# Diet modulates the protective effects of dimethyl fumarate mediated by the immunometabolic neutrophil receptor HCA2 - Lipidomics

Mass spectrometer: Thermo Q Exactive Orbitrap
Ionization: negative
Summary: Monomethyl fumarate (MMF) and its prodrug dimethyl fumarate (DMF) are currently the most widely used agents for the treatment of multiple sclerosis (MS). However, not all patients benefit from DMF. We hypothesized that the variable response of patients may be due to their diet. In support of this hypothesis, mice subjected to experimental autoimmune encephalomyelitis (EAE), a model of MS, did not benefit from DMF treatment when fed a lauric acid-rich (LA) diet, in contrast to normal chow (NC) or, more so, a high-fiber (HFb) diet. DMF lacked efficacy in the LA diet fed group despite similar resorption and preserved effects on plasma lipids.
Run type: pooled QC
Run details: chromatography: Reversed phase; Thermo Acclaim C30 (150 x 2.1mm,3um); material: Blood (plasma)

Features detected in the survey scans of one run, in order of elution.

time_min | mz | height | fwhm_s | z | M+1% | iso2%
28.62 | 770.864 | 3.9e4 | 25 | - | - | -
29.37 | 1066.807 | 4.0e4 | 70 | - | - | -
29.68 | 1258.744 | 3.9e4 | 68 | - | - | -
29.77 | 1149.789 | 3.7e4 | 29 | - | - | -
30.03 | 566.901 | 5.1e4 | 10 | - | - | -
30.05 | 711.840 | 6.4e4 | 525 | - | - | -
30.05 | 657.867 | 5.0e4 | 521 | - | - | -
30.07 | 674.726 | 4.9e4 | 10 | - | - | -
30.37 | 983.788 | 4.1e4 | 41 | - | - | -
30.86 | 854.615 | 4.0e4 | 67 | - | - | -
30.88 | 793.839 | 3.8e4 | 89 | - | - | -
30.88 | 570.834 | 3.8e4 | 179 | - | - | -
30.91 | 847.814 | 5.4e4 | 562 | - | - | -
30.93 | 656.716 | 4.4e4 | 15 | - | - | -
31.13 | 788.522 | 7.1e4 | 478 | 1 | 58 | -
31.15 | 648.366 | 1.7e5 | 87 | - | - | -
31.15 | 687.429 | 1.1e5 | 63 | 1 | 30 | -
31.15 | 670.732 | 6.6e4 | 24 | - | - | -
31.15 | 700.442 | 6.2e4 | 42 | - | - | -
31.15 | 816.554 | 6.1e4 | 17 | - | - | -
31.15 | 718.481 | 4.0e4 | 55 | 1 | 45 | -
31.18 | 714.457 | 2.0e5 | 478 | - | - | -
31.18 | 704.429 | 1.9e5 | 172 | 1 | 47 | -
31.18 | 732.460 | 1.3e5 | 431 | - | - | -
31.18 | 677.400 | 1.1e5 | 40 | - | - | -
31.18 | 770.520 | 9.7e4 | 191 | 1 | 55 | 20
31.18 | 659.398 | 8.9e4 | 16 | 1 | 20 | -
31.18 | 734.458 | 5.8e4 | 35 | - | - | -
31.18 | 366.906 | 5.7e4 | 28 | 1 | 33 | -
31.18 | 728.473 | 4.9e4 | 36 | - | - | -
31.18 | 672.412 | 4.1e4 | 36 | - | - | -
31.20 | 650.363 | 6.7e4 | 108 | 1 | 42 | -
31.20 | 761.494 | 5.9e4 | 74 | - | - | -
31.53 | 756.541 | 4.8e4 | 42 | - | - | -
31.86 | 619.773 | 4.9e4 | 43 | - | - | -
31.86 | 624.804 | 4.6e4 | 190 | - | - | -
32.61 | 571.850 | 1.8e5 | 15 | 1 | 19 | -
32.61 | 557.834 | 1.2e5 | 15 | 1 | 18 | -
32.61 | 760.491 | 1.1e5 | 279 | - | - | -
32.61 | 670.731 | 7.0e4 | 14 | - | - | -
32.61 | 567.855 | 6.3e4 | 15 | - | - | -
32.61 | 483.797 | 5.9e4 | 11 | - | - | -
32.61 | 553.840 | 5.6e4 | 14 | - | - | -
32.61 | 469.781 | 5.5e4 | 10 | - | - | -
32.61 | 638.822 | 5.4e4 | 417 | - | - | -
32.61 | 684.747 | 5.1e4 | 12 | - | - | -
32.61 | 656.716 | 5.0e4 | 10 | - | - | -
32.61 | 688.741 | 4.6e4 | 7 | - | - | -
32.61 | 528.816 | 3.7e4 | 27 | - | - | -
32.64 | 715.460 | 9.8e4 | 225 | - | - | -
32.68 | 649.369 | 7.6e4 | 51 | - | - | -
33.02 | 1065.813 | 4.2e4 | 162 | - | - | -
33.26 | 779.827 | 6.9e4 | 571 | - | - | -
33.74 | 742.489 | 1.6e5 | 413 | - | - | -
33.74 | 706.426 | 8.4e4 | 57 | - | - | -
33.74 | 728.509 | 6.4e4 | 229 | - | - | -
33.76 | 589.880 | 4.2e4 | 435 | - | - | -
33.98 | 672.446 | 4.9e4 | 42 | - | - | -
33.98 | 674.725 | 4.2e4 | 20 | - | - | -
34.00 | 366.869 | 1.1e5 | 43 | - | - | -
34.00 | 678.394 | 1.0e5 | 276 | - | - | -
34.00 | 733.463 | 8.1e4 | 115 | - | - | -
34.00 | 500.785 | 7.8e4 | 207 | - | - | -
34.00 | 514.800 | 7.3e4 | 42 | - | - | -
34.00 | 670.731 | 6.7e4 | 20 | - | - | -
34.00 | 684.747 | 4.8e4 | 22 | - | - | -
34.00 | 882.645 | 3.7e4 | 47 | - | - | -
34.02 | 826.583 | 5.6e4 | 79 | - | - | -
34.05 | 725.853 | 5.1e4 | 364 | - | - | -
34.09 | 656.716 | 3.7e4 | 22 | - | - | -
34.14 | 569.854 | 4.1e4 | 31 | - | - | -
34.23 | 784.572 | 3.9e4 | 11 | - | - | -
34.76 | 798.551 | 7.8e4 | 434 | - | - | -
34.76 | 687.760 | 3.8e4 | 112 | - | - | -
34.76 | 565.801 | 3.8e4 | 16 | - | - | -
34.80 | 1065.814 | 4.5e4 | 117 | - | - | -
35.00 | 910.772 | 3.7e4 | 265 | - | - | -
35.92 | 978.760 | 3.7e4 | 127 | - | - | -
35.97 | 507.876 | 4.0e4 | 413 | - | - | -
35.99 | 1272.761 | 3.7e4 | 21 | - | - | -
36.19 | 420.841 | 9.3e4 | 189 | - | - | -
36.19 | 585.866 | 8.6e4 | 40 | 1 | 25 | -
36.19 | 502.845 | 4.4e4 | 23 | - | - | -
36.19 | 483.797 | 4.3e4 | 20 | - | - | -
36.21 | 686.426 | 2.6e5 | 541 | - | - | -
36.21 | 676.397 | 2.5e5 | 433 | - | - | -
36.21 | 658.395 | 1.5e5 | 278 | - | - | -
36.21 | 352.854 | 1.5e5 | 137 | - | - | -
36.21 | 438.099 | 9.6e4 | 619 | - | - | -
36.21 | 700.478 | 8.7e4 | 280 | 1 | 50 | -
36.21 | 428.070 | 7.5e4 | 188 | - | - | -
36.21 | 434.857 | 6.8e4 | 284 | - | - | -
36.21 | 743.492 | 6.6e4 | 53 | - | - | -
36.21 | 690.449 | 5.3e4 | 70 | - | - | -
36.21 | 488.829 | 4.1e4 | 74 | - | - | -
36.21 | 793.839 | 3.9e4 | 64 | - | - | -
36.21 | 679.397 | 3.8e4 | 44 | - | - | -
36.21 | 827.586 | 3.7e4 | 52 | - | - | -
36.23 | 799.554 | 4.0e4 | 54 | - | - | -
36.67 | 503.882 | 5.0e4 | 5 | - | - | -
36.70 | 942.851 | 4.7e5 | 10 | 1 | 22 | -
36.70 | 820.893 | 1.3e5 | 25 | - | - | -
36.70 | 752.905 | 1.2e5 | 172 | - | - | -
36.70 | 956.869 | 1.1e5 | 18 | - | - | -
36.70 | 1024.856 | 1.0e5 | 10 | - | - | -
36.70 | 684.918 | 9.9e4 | 889 | - | - | -
36.70 | 1092.842 | 9.3e4 | 9 | - | - | -
36.70 | 1160.833 | 7.8e4 | 13 | - | - | -
36.70 | 643.852 | 6.6e4 | 657 | - | - | -
36.70 | 548.942 | 6.4e4 | 33 | - | - | -
36.70 | 915.800 | 6.0e4 | 16 | - | - | -
36.70 | 1296.804 | 5.9e4 | 15 | - | - | -
36.70 | 575.864 | 5.2e4 | 63 | - | - | -
36.74 | 996.823 | 8.6e5 | 9 | 1 | 16 | 7
36.74 | 670.901 | 7.2e5 | 10 | 1 | 10 | -
36.74 | 1064.809 | 7.1e5 | 9 | 1 | 17 | 7
36.74 | 602.914 | 6.9e5 | 161 | 1 | 15 | -
36.74 | 738.889 | 6.9e5 | 12 | 1 | 8 | -
36.74 | 806.876 | 6.3e5 | 10 | 1 | 11 | -
36.74 | 874.864 | 5.4e5 | 10 | 1 | 12 | -
36.74 | 452.923 | 4.9e5 | 10 | - | - | -
36.74 | 534.926 | 4.9e5 | 37 | 1 | 12 | -
36.74 | 1010.839 | 4.7e5 | 10 | 1 | 18 | -
36.74 | 1132.797 | 4.7e5 | 9 | 1 | 22 | 10
36.74 | 1200.784 | 4.0e5 | 9 | - | - | -
36.74 | 1268.770 | 3.6e5 | 9 | - | - | -
36.74 | 1078.827 | 3.4e5 | 10 | 1 | 19 | -
36.74 | 1146.814 | 3.3e5 | 10 | 1 | 24 | -
36.74 | 1214.801 | 3.1e5 | 9 | - | - | -
36.74 | 1030.816 | 2.8e5 | 12 | - | - | -
36.74 | 1282.789 | 2.6e5 | 9 | 1 | 29 | -
36.74 | 935.844 | 2.5e5 | 9 | - | - | -
36.74 | 1003.831 | 2.5e5 | 11 | - | - | -
36.74 | 1350.776 | 2.5e5 | 9 | - | - | -
36.74 | 1037.825 | 2.4e5 | 9 | - | - | -
36.74 | 969.837 | 2.4e5 | 9 | - | - | -
36.74 | 1173.800 | 2.4e5 | 9 | - | - | -
36.74 | 962.829 | 2.3e5 | 9 | - | - | -
36.74 | 799.868 | 2.3e5 | 11 | - | - | -
36.74 | 1336.759 | 2.3e5 | 9 | - | - | -
36.74 | 1207.793 | 2.3e5 | 9 | 1 | 24 | -
36.74 | 1071.817 | 2.1e5 | 11 | - | - | -
36.74 | 1418.763 | 2.1e5 | 9 | - | - | -
36.74 | 894.842 | 1.9e5 | 9 | - | - | -
36.74 | 758.867 | 1.9e5 | 9 | - | - | -
36.74 | 867.855 | 1.8e5 | 9 | - | - | -
36.74 | 466.938 | 1.8e5 | 10 | - | - | -
36.74 | 384.935 | 1.8e5 | 10 | - | - | -
36.74 | 1098.803 | 1.8e5 | 11 | - | - | -
36.74 | 1234.779 | 1.8e5 | 8 | - | - | -
36.74 | 826.855 | 1.8e5 | 9 | - | - | -
36.74 | 1404.747 | 1.7e5 | 9 | - | - | -
36.74 | 765.875 | 1.7e5 | 9 | - | - | -
36.74 | 1139.806 | 1.7e5 | 13 | - | - | -
36.74 | 731.881 | 1.7e5 | 9 | - | - | -
36.74 | 1105.812 | 1.6e5 | 11 | 1 | 47 | -
36.74 | 316.947 | 1.6e5 | 15 | - | - | -
36.74 | 1486.752 | 1.6e5 | 9 | - | - | -
36.74 | 901.850 | 1.6e5 | 9 | - | - | -
36.74 | 833.862 | 1.5e5 | 11 | - | - | -
36.74 | 1472.733 | 1.4e5 | 10 | - | - | -
36.74 | 458.000 | 1.3e5 | 9 | - | - | -
36.74 | 1166.791 | 1.3e5 | 10 | - | - | -
36.74 | 690.879 | 1.3e5 | 9 | - | - | -
36.74 | 888.881 | 1.2e5 | 10 | - | - | -
36.74 | 963.328 | 1.1e5 | 9 | - | - | -
36.74 | 1540.719 | 1.1e5 | 7 | - | - | -
36.74 | 976.845 | 1.1e5 | 9 | - | - | -
36.74 | 616.930 | 1.0e5 | 889 | - | - | -
36.74 | 697.886 | 1.0e5 | 12 | - | - | -
36.74 | 1310.770 | 9.7e4 | 15 | - | - | -
36.74 | 383.982 | 9.2e4 | 9 | - | - | -
36.74 | 1004.332 | 8.6e4 | 13 | - | - | -
36.74 | 1242.777 | 8.1e4 | 9 | - | - | -
36.74 | 772.881 | 8.0e4 | 9 | - | - | -
36.74 | 1622.724 | 7.9e4 | 7 | - | - | -
36.74 | 1302.772 | 7.5e4 | 8 | - | - | -
36.74 | 532.020 | 7.3e4 | 10 | - | - | -
36.74 | 1072.317 | 7.3e4 | 7 | - | - | -
36.74 | 840.871 | 7.3e4 | 10 | - | - | -
36.74 | 936.347 | 7.0e4 | 16 | - | - | -
36.74 | 908.858 | 6.6e4 | 11 | - | - | -
36.74 | 929.338 | 6.5e4 | 12 | - | - | -
36.74 | 1228.819 | 6.0e4 | 9 | - | - | -
36.74 | 800.369 | 5.9e4 | 9 | - | - | -
36.74 | 1364.789 | 5.0e4 | 15 | - | - | -
36.74 | 398.951 | 4.8e4 | 12 | - | - | -
36.74 | 944.813 | 4.3e4 | 15 | - | - | -
36.74 | 606.039 | 4.3e4 | 14 | - | - | -
36.74 | 672.861 | 4.3e4 | 15 | - | - | -
36.80 | 329.030 | 4.1e5 | 8 | - | - | -
36.80 | 351.012 | 2.3e5 | 7 | - | - | -
36.80 | 419.000 | 1.5e5 | 7 | - | - | -
36.80 | 560.903 | 9.1e4 | 11 | - | - | -
36.80 | 970.827 | 6.1e4 | 14 | - | - | -
36.80 | 850.903 | 5.9e4 | 11 | - | - | -
36.80 | 1052.827 | 4.6e4 | 10 | - | - | -
36.82 | 898.826 | 1.9e5 | 8 | - | - | -
36.82 | 918.890 | 4.1e4 | 16 | - | - | -
36.85 | 834.850 | 7.5e4 | 7 | - | - | -
